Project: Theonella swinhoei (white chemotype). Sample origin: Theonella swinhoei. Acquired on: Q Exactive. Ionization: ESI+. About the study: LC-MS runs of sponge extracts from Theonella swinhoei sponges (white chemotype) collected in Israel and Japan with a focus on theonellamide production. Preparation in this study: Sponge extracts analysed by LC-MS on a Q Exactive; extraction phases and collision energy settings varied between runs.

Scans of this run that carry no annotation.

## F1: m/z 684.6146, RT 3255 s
[
• [57.034,44]
• [57.071,32]
• [58.066,41]
• [59.050,199]
• [60.082,28]
• [71.086,32]
• [85.102,20]
• [87.045,37]
• [117.091,34]
• [119.086,22]
• [144.102,59]
• [162.112,39]
• [446.384,999]
• [447.387,309]
• [448.389,40]
• [684.613,52]
]

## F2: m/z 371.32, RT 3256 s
[
• [109.101,38]
• [111.044,690]
• [112.048,49]
• [129.055,999]
• [130.058,58]
• [135.117,36]
• [147.065,162]
• [147.117,52]
• [161.132,51]
• [268.263,123]
• [268.978,118]
• [285.009,935]
• [286.010,249]
• [287.007,143]
• [299.062,97]
• [313.204,41]
• [343.081,54]
• [355.070,170]
• [356.071,57]
• [357.068,47]
• [358.104,43]
• [369.390,37]
]

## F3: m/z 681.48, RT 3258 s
[
• [205.195,65]
• [233.174,231]
• [239.095,119]
• [255.210,77]
• [259.241,394]
• [260.245,186]
• [261.257,188]
• [357.243,255]
• [358.246,179]
• [359.257,69]
• [363.289,161]
• [413.265,201]
• [439.203,68]
• [446.384,132]
• [495.265,862]
• [496.266,257]
• [551.329,999]
• [552.332,501]
• [563.373,74]
• [607.391,394]
• [608.394,229]
• [679.456,524]
]

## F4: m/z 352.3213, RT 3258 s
[
• [55.055,151]
• [57.071,505]
• [67.055,481]
• [69.071,535]
• [71.086,415]
• [81.071,937]
• [83.086,440]
• [85.102,167]
• [89.060,201]
• [93.070,154]
• [95.086,999]
• [97.102,325]
• [107.086,177]
• [109.102,538]
• [121.101,221]
• [123.117,309]
• [131.000,122]
• [135.117,186]
• [137.132,122]
• [149.133,126]
• [153.021,139]
• [311.189,222]
]

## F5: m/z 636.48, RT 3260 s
[
• [175.133,999]
• [189.112,369]
• [231.159,595]
• [233.174,570]
• [255.232,111]
• [283.262,311]
• [291.215,126]
• [311.190,112]
• [311.293,225]
• [321.209,154]
• [339.220,255]
• [383.329,130]
• [389.250,137]
• [413.266,303]
• [447.293,145]
• [505.334,146]
• [509.281,243]
• [525.179,115]
• [563.376,142]
• [565.344,188]
• [581.243,145]
• [621.417,199]
]

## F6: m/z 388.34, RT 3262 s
[
• [111.044,546]
• [112.048,39]
• [129.055,999]
• [130.058,71]
• [133.086,193]
• [147.065,295]
• [149.023,39]
• [177.112,56]
• [223.063,25]
• [225.042,24]
• [285.009,208]
• [285.173,27]
• [286.010,49]
• [287.007,36]
• [299.061,42]
• [299.189,34]
• [303.183,26]
• [313.204,24]
• [353.127,24]
• [355.070,175]
• [356.070,69]
• [357.067,46]
]

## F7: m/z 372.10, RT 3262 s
[
• [111.044,752]
• [112.048,52]
• [129.055,999]
• [130.058,80]
• [147.065,179]
• [266.998,28]
• [268.263,134]
• [268.977,103]
• [269.267,26]
• [269.977,26]
• [285.009,796]
• [286.010,237]
• [287.007,151]
• [299.061,69]
• [300.061,25]
• [313.205,60]
• [331.215,27]
• [343.081,64]
• [355.069,139]
• [356.070,58]
• [357.068,36]
• [358.105,40]
]

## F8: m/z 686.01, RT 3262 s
[
• [446.384,999]
• [447.387,331]
• [448.390,55]
]

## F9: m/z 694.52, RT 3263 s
[
• [227.200,105]
• [233.175,290]
• [255.231,59]
• [283.262,72]
• [291.217,74]
• [301.141,228]
• [309.279,141]
• [311.294,313]
• [389.251,68]
• [413.266,999]
• [414.269,295]
• [444.368,71]
• [447.292,74]
• [458.384,154]
• [505.335,83]
• [551.503,140]
• [552.506,86]
• [563.377,82]
• [579.349,52]
• [621.417,87]
• [637.392,61]
• [679.460,82]
]

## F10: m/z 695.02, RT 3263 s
[
• [227.200,99]
• [233.175,301]
• [255.232,56]
• [283.262,93]
• [291.216,87]
• [301.141,223]
• [309.278,131]
• [311.294,360]
• [313.199,53]
• [389.251,98]
• [413.266,999]
• [414.269,301]
• [444.368,76]
• [447.292,143]
• [458.384,181]
• [505.335,133]
• [551.503,85]
• [552.507,64]
• [563.377,132]
• [621.419,117]
• [679.460,139]
• [693.434,76]
]

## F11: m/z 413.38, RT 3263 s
[
• [121.102,26]
• [123.117,32]
• [135.117,40]
• [149.132,44]
• [163.148,28]
• [171.005,195]
• [173.133,43]
• [189.016,316]
• [227.181,50]
• [301.141,999]
• [302.144,191]
• [303.146,29]
• [311.189,42]
• [313.204,86]
• [331.215,32]
• [339.220,30]
• [395.369,117]
• [396.371,32]
]

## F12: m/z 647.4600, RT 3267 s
[
• [189.164,20]
• [227.200,21]
• [233.175,21]
• [291.114,33]
• [312.327,36]
• [338.341,13]
• [347.177,121]
• [348.181,25]
• [385.229,47]
• [386.232,11]
• [403.242,17]
• [441.291,256]
• [442.295,81]
• [447.293,11]
• [505.334,14]
• [535.333,12]
• [563.374,14]
• [591.397,66]
• [592.399,32]
• [621.424,16]
• [645.485,23]
• [647.458,999]
]

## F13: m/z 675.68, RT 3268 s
[
• [191.179,86]
• [227.200,114]
• [233.174,341]
• [255.231,111]
• [268.263,82]
• [283.261,114]
• [284.294,100]
• [303.304,556]
• [304.307,161]
• [321.315,668]
• [322.317,150]
• [338.341,999]
• [339.345,286]
• [340.357,269]
• [393.297,204]
• [447.293,135]
• [463.266,82]
• [505.334,137]
• [563.377,136]
• [579.349,83]
• [621.420,132]
• [637.394,96]
]

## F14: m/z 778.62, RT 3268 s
[
• [227.200,999]
• [233.174,606]
• [241.179,380]
• [255.231,459]
• [259.190,259]
• [264.268,196]
• [299.061,192]
• [309.278,196]
• [329.176,193]
• [393.296,204]
• [413.264,350]
• [441.296,311]
• [447.292,348]
• [505.331,225]
• [521.457,189]
• [523.469,273]
• [551.504,215]
• [563.375,284]
• [621.417,295]
• [679.460,346]
• [695.431,194]
• [737.499,324]
]

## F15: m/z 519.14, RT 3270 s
[
• [149.024,102]
• [149.045,148]
• [149.132,110]
• [157.122,103]
• [167.056,137]
• [175.133,201]
• [177.112,203]
• [223.063,160]
• [225.043,234]
• [235.009,112]
• [253.020,133]
• [264.268,106]
• [299.061,999]
• [300.062,223]
• [301.060,103]
• [301.141,103]
• [313.203,87]
• [344.976,187]
• [353.127,175]
• [359.028,97]
• [413.266,443]
• [414.270,127]
]

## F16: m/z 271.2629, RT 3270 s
[
• [55.055,169]
• [57.071,999]
• [67.055,223]
• [69.071,567]
• [71.086,819]
• [81.070,484]
• [83.086,356]
• [85.102,457]
• [89.060,209]
• [93.070,238]
• [95.086,612]
• [97.065,171]
• [97.102,282]
• [103.076,154]
• [107.086,250]
• [109.102,398]
• [121.065,169]
• [121.101,296]
• [123.117,204]
• [135.117,253]
• [149.133,195]
• [256.263,151]
]

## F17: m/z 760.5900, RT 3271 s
[
• [227.200,219]
• [233.174,523]
• [299.062,197]
• [303.305,193]
• [309.278,262]
• [338.342,349]
• [353.126,233]
• [389.251,236]
• [447.294,323]
• [505.333,396]
• [521.307,200]
• [563.377,390]
• [621.419,501]
• [637.394,197]
• [679.458,504]
• [695.434,241]
• [737.502,485]
• [738.503,195]
• [753.470,255]
• [758.019,988]
• [758.521,999]
• [759.024,347]
]

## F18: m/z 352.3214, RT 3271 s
[
• [55.055,136]
• [57.071,567]
• [67.055,502]
• [69.071,532]
• [71.086,451]
• [81.070,989]
• [83.086,477]
• [85.102,180]
• [89.060,221]
• [93.070,180]
• [95.086,999]
• [97.102,367]
• [107.086,208]
• [109.102,584]
• [111.117,141]
• [121.101,242]
• [123.117,307]
• [133.101,128]
• [135.117,180]
• [153.021,147]
• [217.037,119]
• [311.189,259]
]

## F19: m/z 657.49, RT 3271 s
[
• [227.200,935]
• [228.204,102]
• [233.175,218]
• [266.172,79]
• [283.263,59]
• [291.217,56]
• [309.278,999]
• [310.282,173]
• [313.202,42]
• [331.211,37]
• [353.125,31]
• [367.269,30]
• [389.251,84]
• [413.266,89]
• [414.268,31]
• [447.293,98]
• [505.335,107]
• [563.377,82]
• [564.380,31]
• [621.417,95]
• [622.424,32]
• [655.378,38]
]

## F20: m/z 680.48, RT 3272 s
[
• [205.195,36]
• [233.175,65]
• [255.210,42]
• [259.242,61]
• [261.258,63]
• [357.242,72]
• [359.257,26]
• [363.289,69]
• [413.266,39]
• [439.203,154]
• [440.205,41]
• [495.266,999]
• [496.269,341]
• [497.272,60]
• [511.243,78]
• [512.246,33]
• [551.328,678]
• [552.332,299]
• [553.336,52]
• [607.391,215]
• [608.395,111]
• [645.487,35]
]

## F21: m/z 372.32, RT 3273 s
[
• [111.044,744]
• [112.048,55]
• [129.055,999]
• [130.058,74]
• [133.086,29]
• [147.065,177]
• [266.998,31]
• [268.263,144]
• [268.977,112]
• [269.267,29]
• [269.978,29]
• [285.009,824]
• [286.010,253]
• [287.007,166]
• [299.061,82]
• [313.204,48]
• [331.215,29]
• [343.081,72]
• [355.069,147]
• [356.070,68]
• [357.068,47]
• [358.105,49]
]

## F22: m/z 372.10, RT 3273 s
[
• [111.044,697]
• [112.048,56]
• [129.055,999]
• [130.058,69]
• [133.086,30]
• [147.065,178]
• [167.055,28]
• [266.997,33]
• [268.263,128]
• [268.978,108]
• [269.267,27]
• [285.009,824]
• [286.010,239]
• [287.007,169]
• [288.007,27]
• [299.062,70]
• [313.205,50]
• [343.080,56]
• [355.069,145]
• [356.070,67]
• [357.068,46]
• [358.104,35]
]

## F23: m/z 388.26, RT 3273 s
[
• [111.044,531]
• [112.048,38]
• [129.055,999]
• [130.058,70]
• [133.086,243]
• [147.065,283]
• [148.069,22]
• [149.023,22]
• [177.112,67]
• [223.064,24]
• [268.978,26]
• [285.009,191]
• [286.009,47]
• [287.007,30]
• [299.061,37]
• [299.189,22]
• [313.204,21]
• [328.180,21]
• [355.069,158]
• [356.070,60]
• [357.067,51]
• [371.227,25]
]

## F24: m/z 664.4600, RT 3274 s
[
• [227.201,36]
• [233.174,36]
• [261.257,24]
• [357.241,26]
• [363.289,34]
• [383.140,54]
• [439.203,300]
• [440.206,87]
• [495.266,999]
• [496.269,403]
• [497.273,91]
• [551.328,251]
• [552.332,132]
• [553.334,31]
• [607.392,28]
]

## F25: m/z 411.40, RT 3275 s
[
• [121.101,47]
• [123.117,46]
• [135.117,52]
• [137.132,41]
• [147.117,38]
• [149.023,147]
• [149.132,71]
• [150.027,76]
• [163.148,30]
• [171.005,189]
• [173.132,50]
• [175.148,31]
• [189.016,261]
• [191.179,37]
• [215.179,32]
• [227.179,54]
• [301.141,999]
• [311.188,36]
• [339.220,32]
• [395.369,127]
• [409.183,88]
• [411.397,33]
]

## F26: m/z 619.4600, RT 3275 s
[
• [175.133,999]
• [177.164,164]
• [227.200,408]
• [229.141,190]
• [233.174,469]
• [247.242,357]
• [265.252,317]
• [282.279,663]
• [283.263,176]
• [284.294,519]
• [303.305,355]
• [321.315,348]
• [338.341,697]
• [339.346,163]
• [383.139,215]
• [389.251,193]
• [447.293,247]
• [453.218,145]
• [505.335,279]
• [509.282,453]
• [563.377,281]
• [565.344,155]
]

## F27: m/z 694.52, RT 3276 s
[
• [191.143,79]
• [227.200,81]
• [233.175,245]
• [255.232,48]
• [283.262,56]
• [291.216,62]
• [301.141,229]
• [302.145,49]
• [309.278,123]
• [311.294,286]
• [389.251,49]
• [413.266,999]
• [414.269,276]
• [458.383,154]
• [495.267,71]
• [505.336,53]
• [511.244,49]
• [551.327,46]
• [551.503,83]
• [563.376,57]
• [621.418,58]
• [679.462,54]
]

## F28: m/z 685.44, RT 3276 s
[
• [233.175,35]
• [309.278,23]
• [413.266,26]
• [432.368,126]
• [433.372,35]
• [446.384,876]
• [447.299,18]
• [447.387,270]
• [448.391,49]
• [460.402,141]
• [461.405,46]
• [497.274,22]
• [498.276,18]
• [505.338,18]
• [563.374,26]
• [621.418,24]
• [679.460,26]
• [685.438,999]
]

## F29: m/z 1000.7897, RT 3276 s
[
• [73.047,23]
• [81.071,28]
• [83.086,23]
• [89.060,22]
• [91.058,44]
• [95.086,37]
• [109.102,27]
• [149.024,27]
• [173.133,67]
• [187.112,25]
• [285.009,27]
• [299.061,26]
• [327.077,24]
• [383.141,121]
• [384.144,27]
• [439.203,495]
• [440.206,139]
• [495.266,999]
• [496.269,320]
• [497.273,35]
• [551.329,128]
• [552.333,48]
]

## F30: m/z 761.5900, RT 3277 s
[
• [227.200,304]
• [233.175,500]
• [255.232,223]
• [307.263,170]
• [309.279,235]
• [338.342,225]
• [353.127,172]
• [393.297,999]
• [447.293,235]
• [495.265,233]
• [505.335,263]
• [521.308,173]
• [563.376,238]
• [579.349,201]
• [621.417,291]
• [637.391,206]
• [679.460,328]
• [685.434,536]
• [686.440,213]
• [695.431,228]
• [737.502,336]
• [753.474,225]
]

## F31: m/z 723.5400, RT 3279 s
[
• [233.174,98]
• [236.149,61]
• [278.284,64]
• [290.284,130]
• [413.266,118]
• [439.203,162]
• [440.207,56]
• [456.368,52]
• [474.379,156]
• [486.378,109]
• [495.265,999]
• [496.269,369]
• [497.271,56]
• [551.328,602]
• [552.332,273]
• [563.376,54]
• [607.391,163]
• [608.395,80]
• [616.566,53]
• [621.418,56]
• [679.461,53]
• [703.634,65]
]

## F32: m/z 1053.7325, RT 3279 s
[
• [149.023,999]
• [150.027,80]
• [167.034,83]
• [383.140,54]
• [439.203,190]
• [440.206,67]
• [495.265,370]
• [496.268,164]
• [497.272,34]
• [551.328,48]
• [552.332,32]
• [685.434,88]
]

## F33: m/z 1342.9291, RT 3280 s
[
• [383.140,62]
• [439.203,304]
• [440.206,72]
• [495.265,999]
• [496.269,283]
• [497.272,27]
• [551.328,293]
• [552.331,102]
• [607.391,50]
]

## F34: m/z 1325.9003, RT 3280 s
[
• [327.077,35]
• [383.140,155]
• [384.143,30]
• [439.203,526]
• [440.206,132]
• [495.265,999]
• [496.268,285]
• [497.272,27]
• [551.328,129]
• [552.331,45]
]

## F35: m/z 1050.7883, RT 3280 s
[
• [81.071,21]
• [89.060,29]
• [95.086,28]
• [149.023,25]
• [383.140,82]
• [384.143,21]
• [439.203,372]
• [440.206,110]
• [495.265,999]
• [496.269,348]
• [497.272,49]
• [551.328,224]
• [552.331,93]
• [607.390,29]
]

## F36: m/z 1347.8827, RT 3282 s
[
• [383.140,24]
• [384.143,20]
• [432.368,31]
• [439.203,94]
• [440.206,94]
• [441.209,42]
• [446.383,130]
• [447.387,37]
• [495.265,230]
• [496.268,288]
• [497.271,150]
• [498.274,36]
• [551.328,55]
• [552.331,79]
• [553.334,50]
• [684.614,42]
• [685.434,999]
• [686.437,441]
• [687.440,61]
]

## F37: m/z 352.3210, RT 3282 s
[
• [55.055,131]
• [57.071,455]
• [67.055,495]
• [69.071,526]
• [71.086,396]
• [81.070,922]
• [83.086,444]
• [85.102,161]
• [89.060,175]
• [93.070,166]
• [95.086,999]
• [97.102,360]
• [107.086,171]
• [109.102,569]
• [111.117,114]
• [121.101,243]
• [123.117,297]
• [135.117,183]
• [137.132,126]
• [149.132,121]
• [153.021,118]
• [311.189,188]
]

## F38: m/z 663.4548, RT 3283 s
[
• [57.071,108]
• [59.050,57]
• [327.078,101]
• [383.140,383]
• [384.144,94]
• [439.202,999]
• [440.206,297]
• [441.209,43]
• [495.265,911]
• [496.269,377]
• [497.272,64]
• [551.327,33]
]

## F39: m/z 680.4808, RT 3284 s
[
• [57.071,63]
• [59.050,65]
• [327.079,21]
• [383.140,129]
• [384.144,40]
• [439.203,563]
• [440.206,184]
• [441.211,24]
• [495.265,999]
• [496.268,356]
• [497.272,57]
• [551.328,95]
• [552.333,39]
]

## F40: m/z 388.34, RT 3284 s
[
• [111.044,589]
• [112.048,39]
• [129.055,999]
• [130.058,68]
• [133.086,268]
• [147.065,344]
• [147.117,60]
• [149.023,35]
• [177.112,72]
• [223.063,44]
• [225.042,38]
• [285.009,256]
• [285.173,31]
• [286.009,71]
• [287.007,37]
• [299.061,61]
• [313.204,30]
• [352.678,81]
• [353.180,33]
• [355.070,206]
• [356.070,81]
• [357.068,55]
]

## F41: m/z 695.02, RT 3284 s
[
• [191.143,119]
• [233.175,379]
• [291.217,113]
• [301.141,129]
• [309.278,157]
• [311.294,385]
• [389.251,194]
• [413.266,564]
• [414.269,150]
• [439.202,225]
• [447.293,230]
• [458.383,167]
• [495.265,999]
• [496.269,530]
• [505.334,233]
• [551.328,532]
• [551.502,149]
• [552.332,364]
• [563.377,185]
• [607.389,161]
• [621.417,197]
• [679.459,203]
]

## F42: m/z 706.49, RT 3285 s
[
• [227.200,87]
• [233.174,53]
• [383.139,32]
• [439.203,147]
• [440.206,47]
• [495.266,999]
• [496.269,328]
• [497.272,52]
• [521.307,25]
• [551.328,667]
• [552.332,258]
• [553.335,41]
• [565.518,54]
• [579.353,31]
• [607.391,208]
• [608.395,85]
• [621.415,27]
• [637.392,31]
• [663.454,34]
• [679.460,30]
• [695.434,29]
• [706.489,25]
]

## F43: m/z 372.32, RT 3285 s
[
• [111.044,413]
• [112.048,26]
• [129.055,598]
• [130.058,46]
• [147.065,103]
• [167.055,33]
• [266.998,35]
• [268.263,87]
• [268.977,122]
• [269.978,32]
• [285.009,999]
• [286.009,302]
• [287.007,216]
• [288.008,36]
• [299.061,81]
• [303.019,33]
• [313.205,32]
• [343.081,38]
• [355.069,187]
• [356.070,81]
• [357.068,57]
• [358.104,30]
]

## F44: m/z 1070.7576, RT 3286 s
[
• [149.023,22]
• [383.139,66]
• [439.203,335]
• [440.206,90]
• [495.265,999]
• [496.268,324]
• [497.272,34]
• [551.328,231]
• [552.331,89]
• [607.391,27]
]

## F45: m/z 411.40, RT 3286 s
[
• [121.101,46]
• [123.117,53]
• [135.117,43]
• [147.117,259]
• [149.023,166]
• [149.132,52]
• [150.027,76]
• [161.133,44]
• [171.005,167]
• [173.132,34]
• [189.016,264]
• [227.180,34]
• [231.210,37]
• [301.141,999]
• [352.678,204]
• [353.179,113]
• [353.677,137]
• [354.177,49]
• [369.214,55]
• [369.715,34]
• [395.368,85]
• [409.182,100]
]

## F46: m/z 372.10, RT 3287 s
[
• [111.044,533]
• [112.048,44]
• [129.055,748]
• [130.058,55]
• [147.065,121]
• [266.998,34]
• [268.263,89]
• [268.977,133]
• [269.978,34]
• [285.009,999]
• [286.010,287]
• [287.007,204]
• [288.007,30]
• [299.061,82]
• [300.062,29]
• [303.020,28]
• [313.205,35]
• [343.080,54]
• [355.069,166]
• [356.070,75]
• [357.068,51]
• [358.105,30]
]

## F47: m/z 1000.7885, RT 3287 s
[
• [327.077,31]
• [383.140,151]
• [384.144,34]
• [439.203,570]
• [440.206,156]
• [495.265,999]
• [496.269,331]
• [497.272,40]
• [551.328,111]
• [552.331,42]
]

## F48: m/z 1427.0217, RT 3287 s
[
• [102.128,999]
• [103.131,52]
• [184.073,245]
• [383.140,24]
• [439.203,82]
• [440.206,21]
• [495.266,195]
• [496.269,50]
• [551.328,49]
]

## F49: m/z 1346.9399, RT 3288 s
[
• [439.202,39]
• [440.206,30]
• [495.265,225]
• [496.268,205]
• [497.271,70]
• [551.328,238]
• [552.331,263]
• [553.334,103]
• [607.391,141]
• [608.394,186]
• [609.396,84]
• [663.453,36]
• [664.456,50]
• [665.460,26]
• [682.428,52]
• [682.929,56]
• [683.431,30]
• [684.615,25]
• [685.435,999]
• [686.436,270]
]

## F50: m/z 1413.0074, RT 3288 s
[
• [125.000,21]
• [184.073,331]
• [185.077,28]
• [383.140,62]
• [439.203,294]
• [440.206,65]
• [495.265,999]
• [496.268,213]
• [497.317,30]
• [551.328,380]
• [552.331,88]
• [607.391,88]
• [608.394,22]
• [682.928,21]
• [685.435,94]
• [686.438,45]
• [747.405,24]
• [748.409,38]
• [749.414,22]
• [751.529,39]
• [752.352,22]
]

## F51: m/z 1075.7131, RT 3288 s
[
• [301.140,56]
• [383.140,24]
• [413.266,113]
• [414.269,28]
• [439.203,90]
• [440.206,66]
• [441.209,29]
• [495.265,185]
• [496.269,170]
• [497.272,99]
• [498.275,25]
• [551.330,30]
• [552.332,33]
• [553.335,22]
• [685.435,999]
• [686.438,500]
• [687.440,82]
]

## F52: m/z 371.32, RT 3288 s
[
• [111.044,422]
• [112.048,27]
• [129.055,594]
• [130.058,39]
• [147.065,99]
• [147.117,33]
• [149.045,26]
• [167.056,23]
• [266.999,28]
• [268.263,82]
• [268.978,130]
• [269.978,30]
• [285.009,999]
• [286.010,267]
• [287.007,159]
• [299.061,88]
• [300.061,26]
• [303.019,24]
• [343.082,34]
• [355.069,206]
• [356.070,86]
• [357.068,53]
]

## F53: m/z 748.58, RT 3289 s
[
• [233.174,155]
• [311.257,131]
• [313.273,171]
• [352.677,174]
• [413.266,291]
• [439.203,262]
• [495.265,999]
• [496.269,254]
• [551.328,540]
• [552.333,159]
• [607.391,207]
• [647.423,233]
• [664.315,268]
• [682.427,499]
• [682.929,393]
• [683.430,164]
• [685.436,155]
• [686.438,577]
• [687.440,224]
• [689.914,557]
• [690.414,645]
• [690.916,331]
]

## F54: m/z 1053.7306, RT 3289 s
[
• [149.023,999]
• [150.026,76]
• [167.034,73]
• [383.140,52]
• [439.202,181]
• [440.206,61]
• [495.265,325]
• [496.268,138]
• [497.271,25]
• [551.328,41]
• [685.434,40]
]

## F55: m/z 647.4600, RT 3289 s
[
• [189.164,17]
• [227.201,23]
• [233.174,19]
• [291.114,38]
• [329.167,11]
• [347.177,125]
• [348.180,29]
• [385.229,45]
• [386.231,13]
• [403.241,23]
• [441.291,254]
• [442.294,83]
• [443.297,11]
• [447.292,11]
• [495.265,22]
• [505.333,11]
• [563.375,16]
• [591.397,71]
• [592.400,37]
• [621.416,12]
• [645.487,12]
• [647.458,999]
]

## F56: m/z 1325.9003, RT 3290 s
[
• [327.077,39]
• [383.140,159]
• [384.144,33]
• [439.203,537]
• [440.206,131]
• [495.265,999]
• [496.269,299]
• [497.272,26]
• [551.328,121]
• [552.331,42]
]

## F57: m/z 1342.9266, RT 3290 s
[
• [383.140,61]
• [439.203,321]
• [440.206,75]
• [495.265,999]
• [496.268,300]
• [497.272,29]
• [551.328,295]
• [552.331,100]
• [607.391,51]
]

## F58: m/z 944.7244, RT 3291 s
[
• [327.077,24]
• [383.140,159]
• [384.143,37]
• [439.203,571]
• [440.206,150]
• [495.265,999]
• [496.269,329]
• [497.272,37]
• [551.328,102]
• [552.332,31]
]

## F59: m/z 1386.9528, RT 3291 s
[
• [184.073,22]
• [236.149,36]
• [383.140,75]
• [439.203,326]
• [440.206,105]
• [474.378,23]
• [495.265,999]
• [496.268,350]
• [497.271,58]
• [551.328,285]
• [552.331,116]
• [553.335,20]
• [607.390,47]
• [682.426,28]
• [682.927,27]
]

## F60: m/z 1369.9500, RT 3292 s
[
• [184.073,21]
• [327.076,21]
• [383.140,65]
• [439.203,323]
• [440.206,93]
• [495.265,999]
• [496.268,341]
• [497.272,52]
• [551.328,292]
• [552.331,113]
• [607.391,50]
• [608.395,22]
]

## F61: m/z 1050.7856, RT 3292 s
[
• [147.117,55]
• [149.023,30]
• [383.140,91]
• [384.143,23]
• [439.203,401]
• [440.206,127]
• [495.265,999]
• [496.269,369]
• [497.272,60]
• [551.328,225]
• [552.331,76]
• [607.391,30]
• [647.423,27]
• [682.426,82]
• [682.928,74]
• [683.430,24]
]

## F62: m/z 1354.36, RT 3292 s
[
• [495.265,166]
• [591.359,161]
• [647.422,999]
• [648.289,95]
• [648.426,456]
• [649.429,98]
• [664.317,217]
• [665.318,108]
• [666.315,96]
• [687.441,99]
• [689.914,306]
• [690.415,366]
• [690.917,213]
• [691.416,103]
• [704.349,189]
• [705.351,95]
• [706.346,90]
• [720.380,368]
• [721.382,188]
• [722.377,192]
• [1190.666,138]
• [1191.667,160]
]

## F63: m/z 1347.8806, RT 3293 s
[
• [383.140,20]
• [384.143,20]
• [439.203,82]
• [440.206,85]
• [441.209,38]
• [446.383,34]
• [495.265,200]
• [496.268,270]
• [497.272,148]
• [498.275,34]
• [551.327,48]
• [552.331,77]
• [553.335,46]
• [682.427,42]
• [682.928,66]
• [683.430,39]
• [685.434,999]
• [686.437,427]
• [687.441,62]
]
